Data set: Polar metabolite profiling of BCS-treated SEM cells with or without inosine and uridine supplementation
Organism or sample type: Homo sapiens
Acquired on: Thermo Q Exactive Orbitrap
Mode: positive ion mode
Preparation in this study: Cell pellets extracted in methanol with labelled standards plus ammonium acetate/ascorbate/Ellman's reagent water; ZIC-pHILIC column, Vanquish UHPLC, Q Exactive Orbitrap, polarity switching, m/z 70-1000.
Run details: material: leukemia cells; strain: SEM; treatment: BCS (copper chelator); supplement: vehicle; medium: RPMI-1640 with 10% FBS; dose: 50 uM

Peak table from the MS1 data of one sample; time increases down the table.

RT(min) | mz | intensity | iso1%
0.11 | 172.116 | 7.6e4 | -
0.13 | 593.598 | 1.1e5 | -
0.13 | 75.074 | 7.3e4 | -
0.15 | 152.047 | 9.1e4 | -
0.15 | 287.237 | 8.6e4 | -
0.15 | 680.432 | 8.0e4 | -
0.15 | 112.039 | 7.9e4 | -
0.15 | 165.091 | 7.6e4 | -
0.17 | 238.123 | 8.6e4 | -
0.17 | 119.040 | 7.6e4 | -
0.17 | 100.076 | 6.6e4 | -
0.17 | 212.143 | 5.6e4 | -
0.19 | 356.352 | 7.4e4 | -
0.19 | 234.091 | 7.3e4 | -
0.21 | 153.139 | 8.1e4 | -
0.21 | 167.107 | 7.6e4 | -
0.23 | 751.409 | 8.5e4 | -
0.23 | 404.121 | 7.9e4 | -
0.23 | 200.184 | 7.6e4 | -
0.23 | 166.123 | 5.6e4 | -
0.25 | 271.115 | 1.5e5 | -
0.25 | 252.101 | 1.1e5 | -
0.25 | 147.055 | 8.9e4 | -
0.25 | 152.034 | 7.3e4 | -
0.25 | 151.112 | 7.0e4 | -
0.25 | 299.258 | 6.7e4 | -
0.25 | 268.087 | 6.5e4 | -
0.25 | 211.096 | 5.9e4 | -
0.25 | 114.066 | 5.8e4 | -
0.25 | 348.289 | 5.6e4 | -
0.27 | 287.090 | 8.8e4 | -
0.27 | 141.091 | 6.5e4 | -
0.27 | 209.201 | 5.0e4 | -
0.29 | 181.170 | 2.6e5 | -
0.29 | 139.123 | 1.7e5 | -
0.29 | 223.217 | 1.1e5 | -
0.29 | 173.137 | 6.8e4 | -
0.29 | 341.360 | 6.6e4 | -
0.29 | 338.358 | 6.5e4 | -
0.29 | 243.207 | 6.5e4 | -
0.29 | 277.179 | 6.4e4 | -
0.29 | 265.003 | 6.2e4 | -
0.29 | 193.122 | 5.3e4 | -
0.31 | 195.186 | 1.5e5 | -
0.31 | 752.405 | 1.1e5 | -
0.31 | 367.132 | 7.0e4 | -
0.31 | 215.183 | 7.0e4 | -
0.39 | 138.066 | 1.1e5 | -
0.39 | 99.055 | 7.8e4 | -
0.39 | 437.373 | 6.8e4 | -
0.39 | 476.306 | 6.6e4 | -
0.39 | 666.463 | 6.5e4 | -
0.41 | 156.081 | 2.0e5 | -
0.41 | 275.277 | 1.6e5 | -
0.41 | 137.082 | 7.7e4 | -
0.41 | 133.079 | 5.2e4 | -
0.41 | 409.311 | 4.7e4 | -
0.43 | 145.076 | 2.1e5 | -
0.43 | 98.071 | 1.5e5 | -
0.43 | 174.128 | 9.9e4 | -
0.43 | 427.377 | 5.4e4 | -
0.45 | 184.112 | 9.9e4 | -
0.45 | 403.232 | 5.4e4 | -
0.47 | 475.414 | 9.0e4 | -
0.47 | 152.071 | 4.9e4 | -
0.49 | 246.243 | 3.9e5 | 16
0.49 | 330.336 | 2.7e5 | -
0.49 | 172.116 | 6.0e4 | -
0.49 | 524.303 | 5.4e4 | -
0.49 | 621.494 | 5.0e4 | -
0.49 | 191.164 | 4.8e4 | -
0.53 | 359.371 | 1.2e5 | -
0.53 | 89.060 | 6.6e4 | -
0.53 | 306.300 | 6.0e4 | -
0.53 | 173.137 | 5.9e4 | -
0.53 | 88.021 | 4.2e4 | -
0.55 | 218.211 | 2.6e5 | -
0.55 | 139.075 | 5.8e4 | -
0.55 | 576.535 | 4.7e4 | -
0.57 | 620.491 | 1.4e5 | -
0.57 | 72.162 | 8.1e4 | -
0.57 | 436.341 | 6.1e4 | -
0.59 | 358.367 | 5.1e5 | -
0.59 | 723.512 | 8.7e4 | -
0.59 | 152.034 | 7.9e4 | -
0.59 | 331.340 | 6.5e4 | -
0.59 | 123.040 | 5.0e4 | -
0.59 | 319.284 | 4.7e4 | -
0.63 | 85.076 | 6.5e5 | -
0.63 | 103.087 | 2.5e5 | -
0.63 | 263.081 | 1.8e5 | -
0.63 | 686.437 | 5.7e4 | -
0.63 | 358.201 | 5.4e4 | -
0.65 | 522.253 | 8.0e4 | -
0.67 | 403.232 | 5.9e4 | -
0.67 | 179.107 | 5.6e4 | -
0.67 | 322.910 | 5.6e4 | -
0.67 | 277.179 | 5.5e4 | -
0.67 | 193.122 | 5.3e4 | -
0.67 | 658.509 | 4.8e4 | -
0.69 | 747.608 | 5.9e4 | -
0.69 | 621.495 | 5.8e4 | -
0.69 | 150.113 | 5.7e4 | -
0.69 | 123.117 | 5.5e4 | -
0.69 | 158.081 | 5.4e4 | -
0.69 | 211.097 | 5.3e4 | -
0.69 | 89.060 | 5.2e4 | -
0.69 | 647.530 | 4.9e4 | -
0.69 | 288.253 | 4.1e4 | -
0.71 | 354.248 | 5.6e4 | -
0.71 | 702.536 | 5.4e4 | -
0.71 | 763.601 | 5.4e4 | -
0.71 | 308.294 | 4.7e4 | -
0.71 | 227.200 | 4.4e4 | -
0.73 | 101.060 | 6.8e4 | -
0.73 | 194.154 | 4.9e4 | -
0.73 | 161.133 | 4.9e4 | -
0.75 | 550.510 | 9.0e4 | -
0.75 | 565.567 | 8.0e4 | -
0.75 | 216.159 | 7.6e4 | -
0.75 | 188.176 | 5.4e4 | -
0.75 | 152.071 | 5.3e4 | -
0.75 | 93.021 | 5.2e4 | -
0.75 | 171.102 | 4.2e4 | -
0.77 | 647.413 | 6.9e4 | -
0.77 | 283.190 | 5.9e4 | -
0.77 | 439.382 | 5.8e4 | -
0.77 | 249.185 | 5.2e4 | -
0.77 | 213.168 | 5.1e4 | -
0.77 | 229.143 | 4.6e4 | -
0.77 | 252.997 | 4.4e4 | -
0.77 | 174.113 | 4.2e4 | -
0.79 | 619.441 | 8.1e4 | -
0.79 | 448.363 | 7.0e4 | -
0.79 | 285.290 | 6.3e4 | -
0.79 | 260.185 | 6.2e4 | -
0.79 | 398.178 | 5.5e4 | -
0.79 | 257.222 | 5.4e4 | -
0.79 | 476.329 | 5.0e4 | -
0.79 | 656.582 | 4.5e4 | -
0.79 | 449.337 | 4.2e4 | -
0.81 | 72.050 | 4.0e5 | -
0.81 | 647.401 | 1.1e5 | -
0.81 | 182.118 | 6.0e4 | -
0.81 | 372.318 | 4.6e4 | -
0.81 | 223.096 | 4.3e4 | -
0.83 | 117.102 | 6.4e4 | -
0.85 | 370.279 | 7.1e4 | -
0.85 | 377.325 | 6.4e4 | -
0.87 | 512.415 | 7.3e4 | -
0.87 | 170.081 | 5.0e4 | -
0.89 | 85.076 | 4.4e5 | -
0.89 | 103.087 | 1.3e5 | -
0.91 | 71.939 | 8.7e5 | -
0.91 | 241.154 | 7.8e4 | -
0.91 | 240.143 | 6.6e4 | -
0.91 | 647.530 | 4.9e4 | -
0.91 | 214.144 | 4.9e4 | -
0.93 | 651.471 | 5.7e4 | -
0.93 | 682.422 | 5.5e4 | -
0.93 | 123.040 | 5.4e4 | -
0.95 | 648.518 | 6.2e4 | -
0.95 | 172.097 | 5.2e4 | -
0.95 | 312.253 | 5.0e4 | -
0.95 | 182.118 | 5.0e4 | -
0.97 | 343.187 | 6.7e4 | -
0.97 | 154.050 | 6.6e4 | -
0.97 | 752.556 | 5.6e4 | -
0.97 | 338.157 | 5.3e4 | -
0.97 | 355.224 | 5.2e4 | -
0.97 | 177.127 | 5.0e4 | -
0.97 | 144.138 | 4.8e4 | -
0.97 | 158.081 | 4.4e4 | -
0.97 | 199.189 | 4.2e4 | -
0.99 | 403.232 | 6.3e4 | -
0.99 | 367.268 | 4.5e4 | -
1.01 | 149.132 | 4.8e4 | -
1.01 | 114.055 | 4.7e4 | -
1.03 | 326.253 | 6.2e4 | -
1.03 | 285.206 | 6.2e4 | -
1.03 | 768.552 | 5.8e4 | -
1.03 | 312.326 | 4.3e4 | -
1.05 | 434.311 | 6.7e4 | -
1.05 | 117.102 | 6.5e4 | -
1.05 | 179.143 | 6.4e4 | -
1.05 | 784.583 | 5.7e4 | -
1.07 | 119.082 | 1.0e5 | -
1.07 | 110.071 | 7.4e4 | -
1.07 | 130.086 | 6.1e4 | -
1.07 | 302.243 | 5.3e4 | -
1.07 | 313.285 | 4.6e4 | -
1.09 | 533.388 | 9.2e4 | -
1.09 | 200.128 | 7.1e4 | -
1.09 | 619.525 | 7.0e4 | -
1.09 | 125.096 | 4.9e4 | -
1.09 | 245.138 | 4.7e4 | -
1.09 | 194.154 | 4.3e4 | -
1.11 | 103.087 | 2.7e5 | -
1.11 | 813.618 | 4.7e4 | -
1.11 | 252.997 | 4.5e4 | -
1.13 | 468.389 | 9.2e4 | -
1.13 | 165.018 | 6.2e4 | -
1.13 | 579.535 | 5.8e4 | -
1.13 | 169.122 | 5.1e4 | -
1.13 | 222.112 | 5.0e4 | -
1.15 | 191.164 | 7.1e4 | -
1.15 | 133.079 | 6.8e4 | -
1.15 | 254.121 | 6.1e4 | -
1.15 | 200.201 | 5.2e4 | -
1.15 | 328.175 | 4.7e4 | -
1.15 | 358.201 | 4.4e4 | -
1.17 | 258.206 | 6.9e4 | -
1.17 | 298.127 | 5.1e4 | -
1.17 | 147.117 | 4.9e4 | -
1.17 | 113.071 | 4.8e4 | -
1.17 | 445.978 | 4.1e4 | -
1.19 | 211.133 | 6.4e4 | -
1.19 | 297.242 | 5.4e4 | -
1.19 | 215.128 | 4.8e4 | -
1.19 | 213.149 | 4.8e4 | -
1.21 | 280.100 | 1.0e5 | -
1.21 | 193.122 | 6.5e4 | -
1.21 | 658.508 | 6.3e4 | -
1.21 | 100.076 | 6.3e4 | -
1.21 | 89.060 | 5.1e4 | -
1.21 | 172.170 | 5.0e4 | -
1.21 | 416.264 | 4.6e4 | -
1.23 | 278.247 | 2.6e5 | 20
1.23 | 193.144 | 8.3e4 | -
1.23 | 367.269 | 5.1e4 | -
1.23 | 255.159 | 4.8e4 | -
1.25 | 85.076 | 8.2e5 | -
1.25 | 647.503 | 1.1e5 | -
1.27 | 142.086 | 8.6e4 | -
1.27 | 336.311 | 7.9e4 | -
1.27 | 302.244 | 5.3e4 | -
1.27 | 386.326 | 5.1e4 | -
1.27 | 437.373 | 4.6e4 | -
1.27 | 192.175 | 4.2e4 | -
1.29 | 283.175 | 1.2e5 | -
1.29 | 329.153 | 6.5e4 | -
1.29 | 139.075 | 5.7e4 | -
1.29 | 90.091 | 5.2e4 | -
1.31 | 237.169 | 8.6e4 | -
1.31 | 273.253 | 6.0e4 | -
1.31 | 228.159 | 5.4e4 | -
1.31 | 177.127 | 4.8e4 | -
1.31 | 169.134 | 4.6e4 | -
1.31 | 213.168 | 4.5e4 | -
1.33 | 152.071 | 6.1e4 | -
1.33 | 245.138 | 5.5e4 | -
1.33 | 415.211 | 5.3e4 | -
1.33 | 123.040 | 5.2e4 | -
1.33 | 343.154 | 5.2e4 | -
1.35 | 354.152 | 6.4e4 | -
1.37 | 256.175 | 1.2e5 | -
1.37 | 125.082 | 7.3e4 | -
1.37 | 115.075 | 6.7e4 | -
1.37 | 257.222 | 5.5e4 | -
1.37 | 294.227 | 5.2e4 | -
1.37 | 328.175 | 4.8e4 | -
1.39 | 120.044 | 6.4e4 | -
1.39 | 440.943 | 6.2e4 | -
1.39 | 172.097 | 5.6e4 | -
1.39 | 173.137 | 4.5e4 | -
1.39 | 718.574 | 4.4e4 | -
1.39 | 169.122 | 4.4e4 | -
1.41 | 135.102 | 8.8e4 | -
1.41 | 621.440 | 8.7e4 | -
1.41 | 169.086 | 8.1e4 | -
1.41 | 188.092 | 5.7e4 | -
1.41 | 196.126 | 5.2e4 | -
1.41 | 392.313 | 5.0e4 | -
1.41 | 300.216 | 4.5e4 | -
1.43 | 73.076 | 1.1e5 | -
1.43 | 489.361 | 6.4e4 | -
1.43 | 299.258 | 5.8e4 | -
1.43 | 403.232 | 4.8e4 | -
1.45 | 368.263 | 8.6e4 | -
1.45 | 188.128 | 7.5e4 | -
1.45 | 556.441 | 7.2e4 | -
1.45 | 184.133 | 7.2e4 | -
1.45 | 564.359 | 5.2e4 | -
1.47 | 432.280 | 1.7e5 | -
1.47 | 384.295 | 1.0e5 | -
1.47 | 343.295 | 8.6e4 | -
1.47 | 158.081 | 5.6e4 | -
1.47 | 537.167 | 5.2e4 | -
1.47 | 284.082 | 4.4e4 | -
1.49 | 244.154 | 9.0e4 | -
1.49 | 254.084 | 7.9e4 | -
1.49 | 527.434 | 5.1e4 | -
1.49 | 430.243 | 4.5e4 | -
1.49 | 312.326 | 4.4e4 | -
1.51 | 520.333 | 9.2e4 | -
1.51 | 272.185 | 6.3e4 | -
1.51 | 170.081 | 5.7e4 | -
1.51 | 151.112 | 5.6e4 | -
1.51 | 319.284 | 5.4e4 | -
1.51 | 448.363 | 5.4e4 | -
1.51 | 214.144 | 4.5e4 | -
1.51 | 246.243 | 4.2e4 | -
1.51 | 315.253 | 4.1e4 | -
1.51 | 354.227 | 4.0e4 | -
1.53 | 476.306 | 1.4e5 | -
1.53 | 312.126 | 9.1e4 | -
1.53 | 130.086 | 6.6e4 | -
1.53 | 354.152 | 6.3e4 | -
1.53 | 445.335 | 5.0e4 | -
1.53 | 188.176 | 4.4e4 | -
1.55 | 388.254 | 2.1e5 | -
1.55 | 138.055 | 7.1e4 | -
1.55 | 844.434 | 6.0e4 | -
1.55 | 338.157 | 5.4e4 | -
1.55 | 147.117 | 4.9e4 | -
1.55 | 144.138 | 4.7e4 | -
1.55 | 403.232 | 4.6e4 | -
1.55 | 273.253 | 4.6e4 | -
1.55 | 593.598 | 4.3e4 | -
1.57 | 239.149 | 5.0e5 | -
1.57 | 384.310 | 7.1e4 | -
1.57 | 438.221 | 5.5e4 | -
1.57 | 194.154 | 5.3e4 | -
1.57 | 121.101 | 4.5e4 | -
1.57 | 230.248 | 4.5e4 | -
1.59 | 195.123 | 5.5e5 | -
1.59 | 295.154 | 7.0e4 | -
1.59 | 270.116 | 5.9e4 | -
1.59 | 302.244 | 4.8e4 | -
1.59 | 173.201 | 4.6e4 | -
1.61 | 344.227 | 2.3e5 | -
1.61 | 88.112 | 8.8e4 | -
1.61 | 150.113 | 7.2e4 | -
1.61 | 255.159 | 5.2e4 | -
1.61 | 162.091 | 5.0e4 | -
1.61 | 367.269 | 5.0e4 | -
1.63 | 131.162 | 1.4e5 | -
1.63 | 223.097 | 6.1e4 | -
1.65 | 300.201 | 1.5e5 | -
1.65 | 120.066 | 8.6e4 | -
1.69 | 158.118 | 8.6e4 | -
1.71 | 140.082 | 3.5e5 | -
1.73 | 219.057 | 1.4e5 | -
1.75 | 385.273 | 3.3e5 | -
1.77 | 884.543 | 2.6e5 | -
1.81 | 619.753 | 6.8e5 | -
1.81 | 838.553 | 6.7e5 | 50
1.81 | 902.571 | 6.6e5 | -
1.81 | 605.080 | 4.6e5 | 99
1.81 | 837.546 | 3.2e5 | -
1.83 | 890.607 | 8.1e5 | 85
1.83 | 899.102 | 8.0e5 | -
1.83 | 912.617 | 6.4e5 | 99
1.83 | 717.487 | 5.5e5 | -
1.83 | 722.497 | 5.2e5 | -
1.83 | 647.753 | 4.7e5 | -
1.83 | 736.511 | 4.7e5 | -
1.83 | 700.483 | 4.7e5 | -
1.83 | 644.107 | 4.4e5 | -
1.85 | 883.107 | 6.9e5 | -
1.85 | 767.023 | 6.7e5 | -
1.85 | 805.537 | 6.3e5 | 109
1.85 | 612.401 | 6.2e5 | -
1.85 | 760.509 | 6.0e5 | -
1.85 | 839.080 | 5.8e5 | -
1.85 | 625.518 | 5.7e5 | -
1.85 | 629.432 | 5.3e5 | -
1.85 | 772.541 | 4.6e5 | -
1.87 | 816.566 | 8.8e5 | -
1.87 | 597.727 | 8.3e5 | -
1.87 | 861.093 | 7.7e5 | -
1.87 | 553.702 | 7.7e5 | -
1.87 | 592.395 | 7.0e5 | -
1.87 | 814.037 | 6.8e5 | -
1.87 | 810.550 | 6.7e5 | 154
1.87 | 649.439 | 6.4e5 | -
1.87 | 673.457 | 6.4e5 | -
1.87 | 849.562 | 6.3e5 | -
1.87 | 658.291 | 6.1e5 | -
1.87 | 515.007 | 5.9e5 | -
1.87 | 875.109 | 5.7e5 | -
1.87 | 638.776 | 5.7e5 | -
1.87 | 896.621 | 5.7e5 | -
1.87 | 634.764 | 5.3e5 | -
1.87 | 758.528 | 4.7e5 | -
1.87 | 601.402 | 4.2e5 | -
1.88 | 858.602 | 8.6e5 | -
1.88 | 898.601 | 8.1e5 | -
1.88 | 534.858 | 7.2e5 | -
1.88 | 827.550 | 7.2e5 | 72
1.88 | 769.509 | 7.1e5 | 75
1.88 | 744.509 | 6.7e5 | -
1.88 | 783.524 | 6.5e5 | 97
1.88 | 662.094 | 6.2e5 | 109
1.88 | 781.039 | 5.9e5 | -
1.88 | 853.094 | 5.6e5 | -
1.88 | 942.626 | 5.5e5 | -
1.88 | 739.498 | 5.2e5 | -
1.88 | 795.055 | 4.5e5 | -
1.88 | 836.049 | 4.4e5 | -
